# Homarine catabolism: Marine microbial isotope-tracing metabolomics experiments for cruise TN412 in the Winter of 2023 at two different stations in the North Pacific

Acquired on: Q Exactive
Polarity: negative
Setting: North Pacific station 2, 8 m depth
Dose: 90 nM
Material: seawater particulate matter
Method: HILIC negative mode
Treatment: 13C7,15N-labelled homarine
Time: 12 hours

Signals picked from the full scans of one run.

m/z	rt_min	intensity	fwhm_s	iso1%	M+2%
90.970	21.95	1.4e6	4	-	-
124.051	21.95	4.8e5	6	-	-
106.040	21.96	8.3e6	62	-	-
107.035	21.96	2.4e6	49	-	-
65.013	21.96	1.6e6	48	-	-
132.056	21.96	1.2e6	11	-	-
82.029	21.96	1.0e6	20	-	-
136.051	21.96	1.0e6	48	8	-
122.035	21.96	1.0e6	49	-	-
120.056	21.96	7.7e5	25	-	-
81.045	21.96	7.7e5	27	6	-
66.009	21.96	7.3e5	32	-	-
82.040	21.96	6.2e5	31	-	-
133.051	21.96	4.9e5	39	-	-
131.035	21.98	6.7e5	58	-	-
90.009	21.98	6.3e5	23	-	-
74.993	21.99	9.5e5	6	-	-
76.987	22.02	6.4e5	16	-	-
91.029	22.04	2.1e6	26	-	-
132.056	22.04	1.4e6	10	8	-
105.045	22.04	7.8e5	7	-	-
124.051	22.04	5.0e5	13	-	-
61.987	22.12	7.1e5	13	-	-
91.029	22.15	1.1e6	17	-	-
74.993	22.35	9.5e5	18	-	-
61.987	22.41	1.0e6	4	-	-
132.056	22.41	9.1e5	15	-	-
122.035	22.43	8.4e5	19	-	-
82.029	22.43	6.6e5	25	-	-
94.979	22.45	4.9e5	50	-	-
132.056	22.46	7.8e5	6	-	-
76.987	22.48	5.0e5	8	-	-
82.029	22.66	5.9e5	6	-	-
132.056	22.74	8.9e5	14	-	-
82.029	22.87	8.5e5	21	-	-
132.056	22.98	8.8e5	21	-	-
131.035	22.98	5.0e5	105	-	-
105.045	23.20	6.4e5	53	-	-
125.035	23.23	5.5e5	20	-	-
76.987	23.26	1.4e6	7	-	-
74.993	23.29	1.5e6	67	-	-
73.016	23.32	5.6e5	13	-	-
61.987	23.35	9.7e5	10	-	-
76.987	23.37	1.0e6	6	-	-
90.009	23.37	6.4e5	28	-	-
93.008	23.37	5.5e5	40	-	-
125.035	23.38	6.9e5	16	-	-
65.997	23.38	6.6e5	26	-	-
81.045	23.38	6.5e5	51	-	-
99.019	23.38	5.7e5	29	-	-
97.040	23.38	5.5e5	29	-	-
93.008	23.43	4.9e5	7	-	-
76.987	23.54	2.1e6	7	-	-
73.016	23.54	9.4e5	5	-	-
82.029	23.55	1.1e6	35	-	-
81.045	23.55	7.2e5	7	-	-
125.035	23.55	6.9e5	7	-	-
105.045	23.55	6.5e5	9	-	-
121.040	23.55	6.4e5	35	-	-
93.008	23.55	6.4e5	17	-	-
111.019	23.55	6.2e5	29	-	-
124.051	23.55	5.0e5	76	-	-
75.008	23.55	5.0e5	14	-	-
61.987	23.57	9.9e5	16	-	-
76.987	23.66	1.7e6	4	-	-
76.987	23.71	1.1e6	4	-	-
111.019	23.71	6.3e5	7	-	-
99.019	23.71	6.0e5	7	-	-
81.045	23.72	5.7e5	12	-	-
105.045	23.79	5.9e5	9	-	-
99.019	23.83	6.8e5	12	-	-
96.008	23.83	5.5e5	19	-	-
81.045	23.86	5.7e5	6	-	-
74.993	23.91	1.4e6	66	-	-
107.035	23.94	8.8e5	4	-	-
90.970	23.97	2.3e6	157	-	-
134.035	24.00	9.3e5	76	8	-
97.040	24.02	7.3e5	32	-	-
137.035	24.02	5.3e5	53	-	-
81.045	24.05	5.8e5	9	-	-
99.019	24.06	8.0e5	13	6	-
111.019	24.06	7.4e5	24	-	-
137.035	24.06	6.3e5	7	-	-
105.045	24.06	5.7e5	15	-	-
75.008	24.12	6.7e5	33	-	-
81.045	24.19	5.7e5	6	-	-
125.035	24.23	9.5e5	42	-	-
97.040	24.23	6.7e5	18	7	-
93.008	24.23	6.2e5	30	-	-
137.035	24.23	6.2e5	12	-	-
105.045	24.23	5.6e5	6	-	-
65.997	24.25	9.1e5	47	-	-
107.035	24.25	8.5e5	4	-	-
96.008	24.25	7.6e5	25	-	-
76.987	24.28	4.5e6	20	-	-
73.016	24.28	2.7e6	20	-	-
81.045	24.29	4.8e5	6	-	-
134.035	24.36	8.6e5	6	-	-
90.009	24.36	5.1e5	12	-	-
61.987	24.37	9.5e5	13	-	-
65.013	24.45	2.0e6	115	-	-
99.019	24.45	9.4e5	24	-	-
97.040	24.45	7.3e5	6	-	-
91.029	24.48	2.0e6	119	7	-
107.035	24.49	9.7e5	4	-	-
81.045	24.49	6.5e5	11	-	-
123.019	24.49	5.1e5	48	-	-
61.995	24.54	3.9e6	8	-	-
61.017	24.54	4.9e5	7	-	-
61.995	24.56	4.6e6	4	-	-
81.045	24.60	6.8e5	24	-	-
109.040	24.62	5.0e6	106	-	-
122.035	24.62	1.8e6	94	-	-
136.051	24.62	1.6e6	71	-	-
125.035	24.62	1.2e6	26	-	-
99.019	24.62	1.1e6	23	6	-
96.008	24.62	9.3e5	36	-	-
156.942	24.62	5.4e5	18	-	-
114.019	24.62	5.0e5	37	-	-
72.992	24.62	5.0e5	39	-	-
82.029	24.64	1.2e6	64	-	-
180.957	24.67	6.0e5	19	19	-
61.995	24.68	5.3e6	25	-	-
91.029	24.74	1.8e6	7	-	-
75.008	24.74	9.0e5	48	-	-
123.019	24.76	5.5e5	16	-	-
82.029	24.78	1.3e6	17	-	-
61.017	24.85	5.3e5	10	-	-
389.874	24.85	5.3e5	9	-	-
184.967	24.88	4.2e6	19	-	-
162.959	24.90	5.4e7	18	-	-
228.932	24.90	5.4e7	17	-	-
68.013	24.90	5.7e6	80	-	-
96.987	24.90	3.2e6	17	-	-
91.029	24.90	2.3e6	11	-	-
272.922	24.90	2.3e6	17	-	-
65.997	24.90	1.4e6	40	-	-
108.019	24.90	1.2e6	23	-	-
378.886	24.90	9.7e5	12	-	-
69.008	24.90	8.5e5	75	-	-
85.003	24.90	6.9e5	38	-	-
347.886	24.91	2.6e7	13	-	-
367.882	24.91	2.3e7	12	-	-
188.939	24.91	2.2e7	18	-	-
100.984	24.91	1.7e7	17	-	-
612.797	24.91	1.6e7	11	-	-
824.726	24.91	6.6e6	11	-	-
140.977	24.91	4.4e6	18	-	-
802.740	24.91	1.1e6	8	-	-
336.901	24.91	7.5e5	14	-	-
206.949	24.93	4.1e6	16	-	-
400.868	24.94	5.9e7	13	-	-
334.896	24.94	3.9e7	14	-	-
294.904	24.94	3.5e7	15	-	-
506.832	24.94	1.2e7	13	-	-
144.974	24.94	8.9e6	12	-	-
559.814	24.94	6.8e6	10	-	-
312.914	24.94	4.4e6	14	-	-
76.987	24.94	3.9e6	4	-	-
73.016	24.94	1.9e6	4	-	-
97.040	24.94	9.6e5	29	-	-
389.878	24.94	7.5e5	6	-	-
